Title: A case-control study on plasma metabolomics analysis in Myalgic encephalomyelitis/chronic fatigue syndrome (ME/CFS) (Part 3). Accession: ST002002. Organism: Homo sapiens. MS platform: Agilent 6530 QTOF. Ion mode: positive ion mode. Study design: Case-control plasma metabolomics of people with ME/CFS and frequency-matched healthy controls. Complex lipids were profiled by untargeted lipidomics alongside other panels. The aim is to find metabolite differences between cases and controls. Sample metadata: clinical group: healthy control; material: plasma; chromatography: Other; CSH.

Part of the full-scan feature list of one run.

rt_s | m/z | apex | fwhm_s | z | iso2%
593 | 242.224 | 5.0e3 | 9 | - | -
593 | 300.145 | 4.8e3 | 3 | - | -
593 | 757.668 | 5.3e3 | 6 | - | -
593 | 238.211 | 4.0e3 | 26 | - | -
593 | 138.906 | 3.6e3 | 19 | - | -
593 | 199.169 | 3.3e3 | 5 | - | -
593 | 903.774 | 2.7e3 | 4 | - | -
593 | 281.167 | 2.7e3 | 10 | - | -
593 | 178.121 | 2.5e3 | 3 | - | -
594 | 741.627 | 9.8e3 | 6 | - | -
594 | 943.844 | 6.1e3 | 15 | - | -
594 | 254.244 | 2.7e3 | 7 | - | -
594 | 849.700 | 2.7e3 | 4 | - | -
594 | 735.549 | 2.5e3 | 6 | - | -
595 | 770.682 | 7.2e3 | 6 | 1 | -
595 | 138.127 | 4.7e3 | 36 | - | -
595 | 695.145 | 4.9e3 | 124 | - | -
595 | 886.773 | 4.8e3 | 10 | - | -
595 | 302.147 | 3.1e3 | 5 | - | -
595 | 199.173 | 2.9e3 | 4 | - | -
595 | 134.098 | 2.4e3 | 7 | - | -
596 | 800.714 | 5.2e3 | 4 | 1 | -
596 | 258.102 | 3.0e3 | 5 | - | -
596 | 122.056 | 1.2e4 | 83 | - | -
596 | 742.635 | 5.7e3 | 6 | - | -
596 | 562.953 | 4.7e3 | 6 | - | -
596 | 300.143 | 4.2e3 | 3 | - | -
596 | 717.629 | 3.8e3 | 6 | - | -
596 | 533.909 | 2.6e3 | 4 | - | -
596 | 592.956 | 2.5e3 | 19 | - | -
597 | 839.786 | 4.1e3 | 6 | - | -
598 | 879.819 | 8.6e3 | 6 | - | -
598 | 838.782 | 6.3e3 | 5 | - | -
598 | 178.125 | 2.9e3 | 5 | - | -
598 | 918.702 | 2.8e3 | 3 | - | -
599 | 768.704 | 7.6e3 | 6 | 1 | -
599 | 706.649 | 6.3e3 | 6 | 1 | -
599 | 206.091 | 4.2e3 | 17 | - | -
599 | 853.790 | 3.0e3 | 4 | - | -
599 | 239.148 | 2.8e3 | 3 | - | -
599 | 938.812 | 6.8e3 | 8 | - | -
599 | 765.577 | 5.2e3 | 30 | - | -
599 | 302.143 | 3.1e3 | 6 | - | -
599 | 836.768 | 2.9e3 | 7 | - | -
600 | 1276.348 | 1.1e4 | 5 | 1 | -
600 | 799.678 | 8.0e3 | 3 | 1 | -
600 | 720.659 | 6.5e3 | 6 | - | -
600 | 692.619 | 5.5e3 | 5 | - | -
600 | 906.837 | 8.1e3 | 8 | 1 | -
600 | 862.780 | 7.5e3 | 8 | 1 | -
600 | 952.827 | 7.5e3 | 7 | 1 | -
600 | 978.846 | 7.2e3 | 6 | 1 | -
600 | 972.798 | 5.3e3 | 6 | - | -
600 | 880.820 | 3.7e3 | 5 | - | -
600 | 167.151 | 2.5e3 | 8 | - | -
600 | 937.797 | 2.4e3 | 4 | - | -
601 | 973.804 | 5.7e3 | 5 | - | -
601 | 964.824 | 5.0e3 | 7 | 1 | -
601 | 929.792 | 4.6e3 | 3 | - | -
601 | 371.356 | 3.5e3 | 5 | - | -
601 | 254.822 | 2.7e3 | 3 | - | -
602 | 188.055 | 5.6e3 | 31 | - | -
602 | 827.700 | 4.8e3 | 7 | - | -
602 | 368.269 | 4.0e3 | 6 | - | -
602 | 371.353 | 3.6e3 | 7 | - | -
602 | 946.793 | 3.5e3 | 3 | - | -
602 | 841.670 | 3.2e3 | 6 | - | -
602 | 850.765 | 7.5e3 | 6 | - | -
602 | 933.857 | 6.5e3 | 5 | - | -
602 | 1654.410 | 2.4e3 | 5 | 1 | -
603 | 707.656 | 2.4e3 | 3 | - | -
603 | 909.666 | 5.0e3 | 6 | - | -
603 | 911.665 | 3.3e3 | 6 | - | -
604 | 550.627 | 3.9e3 | 26 | - | -
604 | 435.324 | 3.5e3 | 9 | - | -
604 | 867.684 | 5.6e3 | 7 | 1 | 38
604 | 1680.431 | 4.2e3 | 5 | 1 | 87
605 | 910.666 | 3.4e3 | 5 | - | -
605 | 200.073 | 2.4e3 | 4 | - | -
605 | 924.003 | 3.4e3 | 3 | - | -
606 | 228.106 | 4.0e3 | 13 | - | -
606 | 893.700 | 9.9e3 | 7 | 1 | -
606 | 493.407 | 8.3e3 | 43 | 1 | -
606 | 959.870 | 7.6e3 | 8 | - | -
606 | 165.112 | 2.5e3 | 7 | - | -
606 | 523.886 | 2.4e3 | 7 | - | -
607 | 959.876 | 6.7e3 | 4 | - | -
607 | 464.374 | 4.6e3 | 16 | - | -
607 | 134.100 | 2.8e3 | 19 | - | -
607 | 350.254 | 2.5e3 | 5 | - | -
607 | 935.684 | 9.1e3 | 7 | - | -
607 | 885.772 | 7.8e3 | 8 | - | -
607 | 937.689 | 4.8e3 | 6 | - | -
607 | 242.120 | 4.8e3 | 16 | - | -
607 | 219.207 | 2.7e3 | 5 | - | -
608 | 881.754 | 2.4e3 | 3 | - | -
608 | 913.794 | 8.7e3 | 6 | - | -
608 | 895.704 | 3.8e3 | 7 | - | -
608 | 778.593 | 2.9e3 | 30 | - | -
608 | 995.641 | 2.5e3 | 8 | - | -
609 | 936.686 | 6.9e3 | 6 | - | -
609 | 663.452 | 5.4e3 | 18 | - | -
609 | 230.139 | 3.5e3 | 16 | - | -
609 | 393.290 | 3.3e3 | 7 | - | -
609 | 960.860 | 2.7e3 | 9 | - | -
609 | 1053.600 | 2.6e3 | 9 | 1 | -
609 | 884.768 | 1.1e4 | 20 | - | -
609 | 300.147 | 5.6e3 | 12 | - | -
609 | 993.641 | 3.2e3 | 5 | - | -
609 | 892.808 | 2.7e3 | 5 | - | -
610 | 961.699 | 4.0e3 | 7 | 1 | -
610 | 940.827 | 8.5e3 | 19 | 1 | -
610 | 1041.932 | 4.9e3 | 5 | 1 | 40
610 | 919.714 | 4.2e3 | 8 | 1 | -
610 | 258.100 | 3.7e3 | 7 | - | -
610 | 939.807 | 3.3e3 | 9 | - | -
610 | 936.785 | 3.2e3 | 6 | - | -
611 | 1368.154 | 8.3e3 | 6 | 1 | 60
611 | 953.765 | 4.0e3 | 10 | - | -
611 | 871.453 | 3.0e3 | 3 | - | -
611 | 809.741 | 7.6e3 | 6 | - | -
611 | 305.248 | 4.0e3 | 4 | - | -
611 | 753.533 | 3.3e3 | 5 | - | -
611 | 283.262 | 2.8e3 | 18 | - | -
612 | 910.782 | 1.1e4 | 8 | 1 | -
612 | 974.815 | 6.6e3 | 10 | - | -
612 | 305.246 | 4.1e3 | 5 | - | -
612 | 506.414 | 3.2e3 | 4 | - | -
612 | 716.632 | 7.1e3 | 5 | - | -
612 | 711.546 | 5.9e3 | 7 | 1 | -
612 | 281.167 | 3.8e3 | 8 | - | -
613 | 746.680 | 1.0e4 | 7 | 1 | -
613 | 480.395 | 7.8e3 | 29 | - | -
613 | 975.816 | 6.8e3 | 10 | 1 | -
613 | 782.725 | 3.6e3 | 6 | 1 | -
613 | 810.745 | 3.2e3 | 5 | - | -
613 | 929.815 | 9.7e3 | 4 | - | -
613 | 1018.876 | 9.0e3 | 8 | 1 | -
613 | 178.124 | 4.7e3 | 5 | - | -
613 | 840.710 | 2.9e3 | 6 | - | -
613 | 256.820 | 2.9e3 | 15 | - | -
613 | 937.790 | 2.7e3 | 6 | - | -
614 | 732.663 | 8.3e3 | 8 | 1 | -
614 | 548.926 | 2.7e3 | 14 | - | -
614 | 465.375 | 2.6e3 | 15 | - | -
614 | 765.582 | 4.4e3 | 4 | 1 | -
614 | 1032.890 | 3.4e3 | 9 | 1 | -
614 | 199.173 | 2.6e3 | 13 | - | -
615 | 905.825 | 1.2e4 | 5 | - | -
615 | 839.710 | 4.3e3 | 6 | - | -
615 | 919.847 | 5.2e3 | 7 | - | -
616 | 551.933 | 2.6e3 | 5 | - | -
616 | 228.209 | 1.0e4 | 10 | - | -
616 | 197.177 | 6.1e3 | 9 | - | -
616 | 866.735 | 5.5e3 | 6 | - | -
616 | 188.058 | 4.9e3 | 6 | - | -
616 | 440.216 | 3.9e3 | 9 | - | -
616 | 338.094 | 3.8e3 | 7 | - | -
616 | 302.146 | 3.1e3 | 22 | - | -
616 | 254.825 | 2.8e3 | 7 | - | -
617 | 242.225 | 4.6e3 | 24 | - | -
617 | 138.125 | 4.2e3 | 21 | - | -
617 | 300.149 | 4.2e3 | 3 | - | -
617 | 138.906 | 3.6e3 | 15 | - | -
617 | 302.143 | 3.0e3 | 13 | - | -
618 | 1350.366 | 7.6e3 | 5 | - | -
618 | 800.726 | 2.7e3 | 5 | 1 | -
618 | 839.721 | 2.5e3 | 4 | - | -
618 | 533.904 | 2.4e3 | 18 | - | -
618 | 1351.367 | 1.1e4 | 5 | 1 | 81
618 | 946.869 | 5.4e3 | 6 | - | -
618 | 863.780 | 4.7e3 | 7 | - | -
618 | 786.710 | 3.0e3 | 5 | - | -
618 | 748.039 | 2.7e3 | 59 | - | -
619 | 865.725 | 9.4e3 | 6 | - | -
619 | 1355.363 | 4.3e3 | 4 | 1 | -
619 | 426.201 | 4.2e3 | 8 | - | -
619 | 258.099 | 3.3e3 | 8 | - | -
619 | 254.240 | 2.8e3 | 10 | - | -
619 | 592.955 | 2.6e3 | 4 | - | -
619 | 130.101 | 3.4e3 | 5 | - | -
619 | 242.125 | 3.2e3 | 3 | - | -
619 | 252.226 | 3.1e3 | 13 | - | -
619 | 178.120 | 2.7e3 | 3 | - | -
620 | 1034.908 | 3.0e3 | 6 | - | -
620 | 140.903 | 2.5e3 | 14 | - | -
620 | 724.696 | 8.8e3 | 3 | 1 | 20
620 | 710.678 | 7.9e3 | 4 | 1 | -
620 | 1020.893 | 6.6e3 | 5 | 1 | 32
620 | 682.649 | 4.6e3 | 3 | - | -
620 | 696.657 | 4.2e3 | 4 | - | -
620 | 721.584 | 4.0e3 | 6 | - | -
620 | 972.884 | 3.9e3 | 5 | - | -
620 | 368.270 | 3.5e3 | 13 | - | -
620 | 198.862 | 2.6e3 | 5 | - | -
620 | 520.887 | 2.4e3 | 10 | - | -
621 | 1268.123 | 1.1e4 | 3 | 1 | 40
621 | 955.836 | 8.5e3 | 7 | - | -
621 | 891.744 | 7.9e3 | 4 | 1 | -
621 | 645.557 | 6.6e3 | 3 | - | -
